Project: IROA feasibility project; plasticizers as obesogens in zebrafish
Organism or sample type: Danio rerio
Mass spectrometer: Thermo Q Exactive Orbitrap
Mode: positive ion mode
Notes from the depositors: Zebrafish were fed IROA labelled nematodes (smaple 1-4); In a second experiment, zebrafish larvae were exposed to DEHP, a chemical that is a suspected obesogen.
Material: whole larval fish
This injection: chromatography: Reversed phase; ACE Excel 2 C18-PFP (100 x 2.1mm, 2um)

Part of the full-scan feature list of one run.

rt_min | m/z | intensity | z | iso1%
10.60 | 242.632 | 5.5e4 | 2 | 28
10.61 | 405.285 | 1.0e5 | 1 | 29
10.61 | 323.145 | 2.4e5 | 1 | 15
10.61 | 89.507 | 1.4e5 | - | -
10.61 | 235.130 | 1.2e5 | 1 | 15
10.61 | 230.174 | 1.0e5 | 1 | 16
10.62 | 318.190 | 9.9e4 | 1 | 16
10.62 | 213.148 | 9.7e4 | 1 | 14
10.62 | 195.137 | 8.8e4 | 1 | 10
10.62 | 301.163 | 5.5e4 | - | -
10.62 | 339.120 | 4.4e4 | - | -
10.62 | 311.145 | 8.1e4 | 1 | 20
10.63 | 109.022 | 8.7e4 | - | -
10.63 | 90.549 | 6.8e4 | - | -
10.63 | 311.183 | 4.2e4 | - | -
10.64 | 88.023 | 1.7e5 | - | -
10.64 | 249.146 | 4.7e4 | - | -
10.64 | 203.127 | 3.9e4 | - | -
10.65 | 209.154 | 8.9e4 | 1 | 18
10.65 | 153.091 | 5.7e4 | - | -
10.65 | 90.507 | 5.6e4 | - | -
10.65 | 82.022 | 1.7e5 | - | -
10.65 | 89.507 | 1.5e5 | - | -
10.67 | 102.062 | 7.8e4 | - | -
10.67 | 601.187 | 5.3e4 | 1 | 35
10.67 | 155.143 | 4.7e4 | - | -
10.68 | 237.087 | 1.2e5 | 1 | 11
10.68 | 236.161 | 4.8e4 | - | -
10.69 | 73.532 | 6.7e4 | - | -
10.69 | 215.127 | 4.9e4 | - | -
10.69 | 90.507 | 5.0e4 | - | -
10.70 | 89.507 | 1.5e5 | - | -
10.70 | 102.006 | 9.2e4 | - | -
10.70 | 149.059 | 9.3e4 | - | -
10.71 | 90.507 | 5.8e4 | - | -
10.72 | 214.180 | 4.4e4 | - | -
10.72 | 82.019 | 3.8e4 | - | -
10.72 | 199.180 | 8.1e4 | - | -
10.72 | 381.187 | 4.7e4 | 1 | 24
10.73 | 123.049 | 1.6e5 | - | -
10.73 | 88.023 | 1.6e5 | - | -
10.73 | 327.141 | 8.0e4 | 1 | 20
10.73 | 90.549 | 6.8e4 | - | -
10.73 | 245.165 | 4.4e4 | - | -
10.73 | 334.186 | 3.7e4 | - | -
10.74 | 102.061 | 9.1e4 | - | -
10.75 | 201.148 | 6.0e4 | - | -
10.76 | 102.063 | 5.4e4 | - | -
10.76 | 558.418 | 8.6e4 | 1 | 29
10.77 | 243.158 | 4.9e4 | - | -
10.77 | 227.163 | 5.9e4 | 1 | 21
10.79 | 311.146 | 1.1e5 | 1 | 20
10.79 | 90.507 | 5.7e4 | - | -
10.79 | 178.112 | 6.3e4 | - | -
10.79 | 109.065 | 4.3e4 | - | -
10.79 | 265.177 | 4.2e4 | - | -
10.80 | 151.112 | 5.7e4 | - | -
10.81 | 327.141 | 2.0e5 | 1 | 16
10.82 | 89.507 | 1.5e5 | - | -
10.82 | 99.014 | 5.5e4 | - | -
10.82 | 321.166 | 4.0e4 | - | -
10.83 | 82.022 | 1.5e5 | - | -
10.83 | 339.140 | 1.3e5 | 1 | 19
10.83 | 365.192 | 4.7e4 | 1 | 22
10.83 | 355.115 | 3.9e4 | - | -
10.84 | 83.517 | 7.1e4 | - | -
10.85 | 325.161 | 3.8e4 | - | -
10.85 | 263.162 | 3.8e4 | - | -
10.87 | 427.264 | 4.4e4 | - | -
10.87 | 357.141 | 3.6e4 | - | -
10.88 | 317.149 | 3.1e5 | 1 | 19
10.88 | 88.076 | 1.9e5 | - | -
10.88 | 311.127 | 1.8e5 | 1 | 15
10.88 | 147.570 | 1.1e5 | - | -
10.88 | 296.091 | 6.5e4 | - | -
10.88 | 329.137 | 4.5e4 | - | -
10.88 | 155.054 | 3.7e4 | - | -
10.88 | 169.063 | 3.0e5 | 2 | 15
10.88 | 507.266 | 2.8e5 | 1 | 24
10.88 | 136.062 | 2.5e5 | - | -
10.88 | 115.047 | 2.5e5 | - | -
10.88 | 215.578 | 2.2e5 | 2 | 21
10.88 | 276.118 | 2.1e5 | 1 | 13
10.88 | 106.041 | 1.3e5 | - | -
10.88 | 261.087 | 1.3e5 | - | -
10.88 | 157.555 | 1.0e5 | - | -
10.88 | 352.154 | 9.3e4 | 1 | 25
10.88 | 193.584 | 8.8e4 | - | -
10.88 | 118.566 | 5.8e4 | - | -
10.88 | 133.099 | 4.8e4 | - | -
10.88 | 127.123 | 4.5e4 | - | -
10.88 | 123.117 | 4.2e4 | - | -
10.88 | 124.554 | 3.7e4 | - | -
10.89 | 148.549 | 2.4e5 | - | -
10.89 | 199.108 | 2.0e5 | 1 | 10
10.89 | 88.023 | 1.9e5 | - | -
10.89 | 127.056 | 1.9e5 | - | -
10.89 | 255.065 | 1.5e5 | 1 | 14
10.89 | 97.991 | 1.1e5 | - | -
10.89 | 131.083 | 8.3e4 | - | -
10.89 | 529.248 | 7.8e4 | - | -
10.89 | 171.589 | 7.5e4 | - | -
10.89 | 501.245 | 5.7e4 | 1 | 27
10.89 | 198.074 | 5.1e4 | - | -
10.89 | 223.169 | 4.3e4 | - | -
10.89 | 128.551 | 4.3e4 | - | -
10.89 | 334.185 | 8.4e4 | - | -
10.89 | 277.211 | 6.0e4 | - | -
10.89 | 127.571 | 9.6e4 | - | -
10.89 | 134.540 | 6.1e4 | - | -
10.90 | 89.507 | 1.4e5 | - | -
10.90 | 90.507 | 6.1e4 | - | -
10.90 | 467.092 | 5.3e4 | - | -
10.91 | 369.188 | 1.2e5 | - | -
10.91 | 83.517 | 6.8e4 | - | -
10.91 | 171.138 | 4.4e4 | - | -
10.93 | 239.127 | 5.1e4 | - | -
10.94 | 261.109 | 1.6e5 | 1 | 15
10.94 | 163.075 | 6.2e4 | - | -
10.94 | 227.128 | 4.1e4 | - | -
10.94 | 90.521 | 4.1e4 | - | -
10.95 | 325.199 | 3.6e4 | - | -
10.96 | 268.225 | 2.2e5 | 1 | 16
10.96 | 88.023 | 1.5e5 | - | -
10.96 | 163.111 | 7.2e4 | 1 | 12
10.96 | 353.228 | 2.8e5 | 1 | 18
10.96 | 313.236 | 2.2e5 | 1 | 22
10.96 | 226.127 | 1.6e5 | 2 | 28
10.96 | 185.153 | 7.0e4 | - | -
10.97 | 205.614 | 2.8e5 | 2 | 24
10.97 | 348.274 | 5.2e4 | 1 | 20
10.97 | 237.184 | 3.8e4 | - | -
10.97 | 207.136 | 5.0e4 | - | -
10.97 | 293.135 | 4.8e4 | - | -
10.97 | 114.017 | 4.4e4 | - | -
10.98 | 139.111 | 6.4e4 | - | -
10.98 | 73.532 | 5.7e4 | - | -
10.98 | 90.503 | 5.9e4 | - | -
10.99 | 102.007 | 8.8e4 | - | -
10.99 | 349.257 | 5.0e4 | 1 | 24
10.99 | 125.096 | 3.9e4 | - | -
11.00 | 366.283 | 1.0e5 | 1 | 22
11.00 | 89.507 | 1.3e5 | - | -
11.00 | 385.183 | 1.1e5 | 1 | 19
11.00 | 371.239 | 5.6e4 | - | -
11.00 | 309.166 | 4.6e4 | - | -
11.00 | 231.158 | 1.5e5 | 1 | 14
11.00 | 176.083 | 5.9e4 | - | -
11.00 | 166.112 | 4.6e4 | 2 | 32
11.01 | 213.148 | 9.4e4 | - | -
11.01 | 253.104 | 7.5e4 | - | -
11.01 | 343.114 | 4.1e4 | - | -
11.01 | 327.141 | 2.6e5 | 1 | 15
11.01 | 387.274 | 6.3e4 | 1 | 27
11.01 | 111.522 | 5.7e4 | - | -
11.02 | 89.507 | 1.3e5 | - | -
11.02 | 90.506 | 5.6e4 | - | -
11.02 | 367.172 | 3.8e4 | - | -
11.03 | 369.189 | 5.5e4 | 1 | 17
11.04 | 200.073 | 3.8e4 | - | -
11.06 | 261.109 | 3.1e5 | 1 | 15
11.06 | 163.075 | 6.6e4 | - | -
11.06 | 341.157 | 5.5e4 | 1 | 18
11.06 | 239.127 | 1.1e5 | 1 | 14
11.06 | 89.507 | 1.2e5 | - | -
11.07 | 163.039 | 8.7e4 | - | -
11.07 | 90.548 | 5.8e4 | - | -
11.07 | 195.065 | 3.7e4 | - | -
11.07 | 336.201 | 3.6e4 | - | -
11.08 | 295.227 | 2.8e5 | 1 | 18
11.08 | 405.285 | 1.9e5 | 1 | 23
11.08 | 226.127 | 1.6e5 | 2 | 21
11.08 | 385.182 | 1.4e5 | 1 | 19
11.08 | 322.186 | 8.1e4 | - | -
11.08 | 222.119 | 7.3e4 | - | -
11.08 | 348.274 | 6.7e4 | 1 | 21
11.08 | 271.190 | 5.3e4 | - | -
11.08 | 350.216 | 3.7e4 | - | -
11.08 | 313.236 | 3.1e5 | 1 | 20
11.08 | 286.958 | 4.2e4 | - | -
11.09 | 284.961 | 4.3e4 | - | -
11.09 | 343.114 | 4.6e4 | - | -
11.10 | 387.274 | 5.9e4 | 1 | 22
11.10 | 243.158 | 3.7e4 | - | -
11.10 | 79.018 | 3.1e5 | - | -
11.10 | 192.138 | 1.4e5 | 1 | 15
11.10 | 89.507 | 1.3e5 | - | -
11.10 | 90.506 | 6.0e4 | - | -
11.11 | 195.174 | 3.1e5 | 1 | 15
11.11 | 235.166 | 2.2e5 | 1 | 13
11.11 | 177.164 | 1.6e5 | 1 | 15
11.11 | 213.185 | 4.4e4 | - | -
11.11 | 102.006 | 8.1e4 | - | -
11.11 | 90.503 | 5.8e4 | - | -
11.12 | 199.169 | 8.9e4 | 1 | 15
11.12 | 253.142 | 3.6e4 | - | -
11.12 | 181.086 | 7.6e4 | - | -
11.12 | 237.145 | 6.6e4 | - | -
11.13 | 293.171 | 9.3e4 | 1 | 19
11.13 | 215.163 | 7.4e4 | - | -
11.13 | 151.148 | 1.1e5 | 1 | 11
11.13 | 616.460 | 7.6e4 | 1 | 37
11.13 | 169.159 | 7.5e4 | - | -
11.13 | 197.153 | 5.6e4 | - | -
11.15 | 135.080 | 3.7e4 | - | -
11.15 | 253.081 | 1.1e5 | 1 | 12
11.15 | 209.092 | 7.3e4 | - | -
11.15 | 157.122 | 5.4e4 | - | -
11.15 | 311.145 | 1.4e5 | 1 | 17
11.16 | 181.041 | 2.0e5 | 2 | 22
11.16 | 169.533 | 8.8e4 | 2 | 20
11.16 | 224.063 | 7.7e4 | - | -
11.16 | 90.505 | 5.6e4 | - | -
11.16 | 225.060 | 4.9e4 | - | -
11.17 | 160.527 | 7.6e4 | 2 | 20
11.18 | 89.507 | 1.3e5 | - | -
11.18 | 171.138 | 7.7e4 | 1 | 15
11.18 | 160.034 | 4.6e4 | - | -
11.19 | 318.130 | 2.7e5 | 1 | 16
11.19 | 178.035 | 1.0e5 | - | -
11.19 | 312.141 | 7.5e4 | - | -
11.19 | 90.550 | 5.3e4 | - | -
11.19 | 179.070 | 5.3e4 | - | -
11.19 | 149.521 | 4.7e4 | - | -
11.19 | 136.075 | 4.7e4 | - | -
11.19 | 116.034 | 4.0e4 | - | -
11.19 | 293.171 | 1.2e5 | 1 | 17
11.19 | 341.157 | 6.2e4 | 1 | 19
11.19 | 90.507 | 6.0e4 | - | -
11.19 | 271.190 | 4.9e4 | - | -
11.20 | 369.189 | 9.5e4 | 1 | 19
11.20 | 73.532 | 5.9e4 | - | -
11.21 | 102.006 | 8.0e4 | - | -
11.21 | 94.065 | 4.6e4 | - | -
11.22 | 83.517 | 5.1e4 | - | -
11.22 | 301.200 | 4.5e4 | - | -
11.23 | 155.106 | 1.3e5 | 1 | 10
11.23 | 216.231 | 3.6e4 | - | -
11.23 | 90.503 | 5.1e4 | - | -
11.23 | 90.506 | 4.8e4 | - | -
11.25 | 89.507 | 1.3e5 | - | -
11.27 | 99.014 | 4.0e4 | - | -
11.27 | 215.163 | 2.9e5 | 1 | 13
11.27 | 237.145 | 2.8e5 | 1 | 13
11.27 | 168.085 | 5.8e4 | 2 | 23
11.28 | 197.153 | 1.5e5 | 1 | 13
11.28 | 183.138 | 3.9e4 | - | -
11.29 | 195.174 | 4.4e4 | - | -
11.29 | 90.507 | 6.1e4 | - | -
11.30 | 178.035 | 1.0e5 | - | -
11.30 | 83.517 | 6.0e4 | - | -
11.30 | 312.141 | 5.5e4 | 1 | 18
11.30 | 293.135 | 5.1e4 | - | -
11.30 | 149.521 | 4.6e4 | - | -
11.30 | 244.226 | 4.1e4 | - | -
11.30 | 89.507 | 1.2e5 | - | -
11.30 | 201.112 | 5.4e4 | - | -
11.31 | 102.007 | 7.5e4 | - | -
11.31 | 99.014 | 4.1e4 | - | -
11.31 | 166.097 | 2.2e5 | - | -
11.31 | 82.022 | 1.4e5 | - | -
11.33 | 165.113 | 5.5e4 | - | -
11.33 | 89.507 | 1.3e5 | - | -
11.33 | 73.532 | 5.7e4 | - | -
11.33 | 307.150 | 4.6e4 | 1 | 18
11.35 | 102.061 | 8.3e4 | - | -
11.36 | 266.151 | 8.4e4 | - | -
11.36 | 281.171 | 7.7e4 | - | -
11.36 | 169.122 | 7.6e4 | 1 | 13
11.36 | 141.127 | 3.6e4 | - | -
11.37 | 356.279 | 5.1e4 | 1 | 21
11.38 | 251.181 | 1.5e5 | 1 | 9
11.38 | 89.507 | 1.2e5 | - | -
11.38 | 102.063 | 5.5e4 | - | -
11.39 | 90.507 | 5.0e4 | - | -
11.40 | 205.179 | 9.3e4 | - | -
11.40 | 268.187 | 6.9e4 | - | -
11.40 | 215.163 | 6.8e4 | - | -
11.40 | 273.252 | 6.4e4 | - | -
11.40 | 369.189 | 6.0e4 | - | -
11.40 | 372.072 | 3.7e4 | - | -
11.41 | 163.093 | 4.7e4 | - | -
11.41 | 331.248 | 5.8e4 | - | -
11.41 | 225.195 | 2.6e5 | 1 | 13
11.41 | 353.229 | 6.0e4 | - | -
11.41 | 132.540 | 5.5e4 | - | -
11.41 | 211.169 | 4.9e4 | - | -
11.41 | 185.153 | 4.2e4 | - | -
11.42 | 223.096 | 2.2e5 | 1 | 17
11.42 | 123.033 | 1.7e5 | - | -
11.42 | 350.090 | 4.1e4 | - | -
11.42 | 112.519 | 4.1e4 | - | -
11.42 | 84.044 | 3.7e4 | - | -
11.42 | 149.023 | 3.1e5 | 1 | 12
11.42 | 181.122 | 1.1e5 | - | -
11.42 | 151.533 | 9.4e4 | - | -
11.42 | 156.070 | 8.0e4 | - | -
11.42 | 121.078 | 6.0e4 | - | -
11.42 | 363.122 | 4.4e4 | - | -
11.42 | 591.198 | 4.1e4 | - | -
11.42 | 289.049 | 1.7e5 | 1 | 13
11.42 | 569.217 | 1.4e5 | 1 | 30
11.42 | 884.327 | 1.0e5 | 1 | 41
11.42 | 856.325 | 8.6e4 | - | -
11.42 | 878.310 | 7.4e4 | - | -
11.42 | 304.094 | 7.0e4 | - | -
11.42 | 104.062 | 6.8e4 | - | -
11.42 | 417.678 | 6.1e4 | - | -
11.42 | 413.101 | 5.8e4 | - | -
11.42 | 862.345 | 5.5e4 | 1 | 34
11.42 | 156.030 | 5.4e4 | - | -
11.42 | 172.046 | 4.4e4 | - | -
11.42 | 193.158 | 4.2e4 | - | -
11.42 | 137.039 | 3.9e4 | - | -
11.43 | 185.060 | 2.4e5 | 2 | 19
11.43 | 597.215 | 2.3e5 | 1 | 30
11.43 | 192.065 | 2.0e5 | - | -
11.43 | 77.038 | 1.9e5 | - | -
11.43 | 232.058 | 1.7e5 | - | -
11.43 | 333.583 | 1.6e5 | 2 | 53
11.43 | 148.076 | 1.5e5 | - | -
11.43 | 345.112 | 1.5e5 | - | -
11.43 | 144.048 | 1.4e5 | - | -
11.43 | 834.346 | 1.3e5 | 1 | 48
11.43 | 361.613 | 1.1e5 | 2 | 61
11.43 | 124.515 | 1.0e5 | - | -
11.43 | 386.138 | 1.0e5 | - | -
11.43 | 330.076 | 8.6e4 | - | -
11.43 | 98.096 | 6.6e4 | - | -
11.43 | 369.111 | 5.7e4 | - | -
11.43 | 160.539 | 4.6e4 | - | -
11.43 | 155.036 | 4.5e4 | - | -
11.43 | 227.567 | 3.9e4 | - | -
11.43 | 152.552 | 2.6e5 | 2 | 25
11.43 | 144.563 | 1.8e5 | - | -
11.43 | 249.563 | 1.3e5 | - | -
11.43 | 186.054 | 1.2e5 | - | -
11.43 | 79.054 | 9.6e4 | - | -
11.43 | 133.520 | 9.4e4 | - | -
11.43 | 389.645 | 9.3e4 | 2 | 59
11.43 | 142.525 | 7.9e4 | - | -
11.43 | 553.248 | 4.2e4 | - | -
11.43 | 469.163 | 3.8e4 | - | -
11.43 | 307.059 | 3.7e4 | - | -
11.43 | 261.031 | 3.6e4 | - | -
11.44 | 145.530 | 2.9e5 | - | -
11.44 | 107.049 | 2.2e5 | - | -
11.44 | 141.044 | 1.7e5 | - | -
11.44 | 91.053 | 1.6e5 | 1 | 7
11.44 | 190.086 | 1.6e5 | - | -
11.44 | 257.081 | 1.1e5 | - | -
11.44 | 205.573 | 6.4e4 | - | -
11.44 | 311.195 | 5.8e4 | - | -
11.44 | 164.562 | 4.8e4 | - | -
11.44 | 437.182 | 4.3e4 | - | -
11.44 | 121.065 | 4.0e4 | - | -
11.44 | 118.065 | 2.2e5 | - | -
11.44 | 187.126 | 6.8e4 | - | -
11.44 | 74.023 | 5.1e4 | - | -
11.44 | 245.059 | 4.2e4 | - | -
11.44 | 614.245 | 2.1e5 | 1 | 35
11.44 | 171.137 | 1.0e5 | - | -
11.44 | 84.057 | 6.9e4 | - | -
11.44 | 592.262 | 5.2e4 | - | -
11.44 | 409.151 | 5.1e4 | - | -
11.45 | 204.565 | 8.5e4 | - | -
11.45 | 349.112 | 7.3e4 | - | -
11.45 | 636.224 | 6.9e4 | 1 | 20
11.45 | 226.559 | 2.2e5 | 2 | 31
11.45 | 317.196 | 1.9e5 | 1 | 21
11.45 | 334.221 | 6.2e4 | - | -
11.45 | 608.225 | 6.0e4 | - | -
11.45 | 153.127 | 5.5e4 | - | -
11.45 | 311.182 | 4.5e4 | - | -
11.45 | 248.555 | 2.2e5 | - | -
11.45 | 653.256 | 1.9e5 | 1 | 38
11.45 | 339.176 | 1.5e5 | 1 | 25
11.45 | 299.185 | 8.4e4 | - | -
11.45 | 74.024 | 6.7e4 | - | -
11.45 | 156.545 | 5.1e4 | - | -
11.45 | 309.204 | 3.8e4 | - | -
11.45 | 675.237 | 3.6e4 | - | -
11.46 | 132.080 | 2.7e5 | - | -
11.46 | 117.057 | 1.4e5 | 1 | 12
11.46 | 271.068 | 1.1e5 | - | -
11.46 | 203.081 | 1.0e5 | - | -
11.46 | 261.087 | 4.7e4 | - | -
11.46 | 153.026 | 4.6e4 | - | -
11.46 | 97.515 | 4.5e4 | - | -
11.46 | 631.276 | 3.0e5 | 1 | 36
11.46 | 187.087 | 2.2e5 | - | -
11.46 | 246.065 | 2.1e5 | 2 | 27
11.46 | 268.060 | 1.6e5 | 2 | 37
11.46 | 343.106 | 1.6e5 | 1 | 23
11.46 | 144.081 | 1.2e5 | - | -
11.46 | 609.294 | 6.8e4 | 1 | 36
11.46 | 389.102 | 4.2e4 | - | -
11.46 | 142.065 | 3.8e4 | - | -
11.46 | 111.541 | 3.0e5 | - | -
11.46 | 328.060 | 2.3e5 | 1 | 14
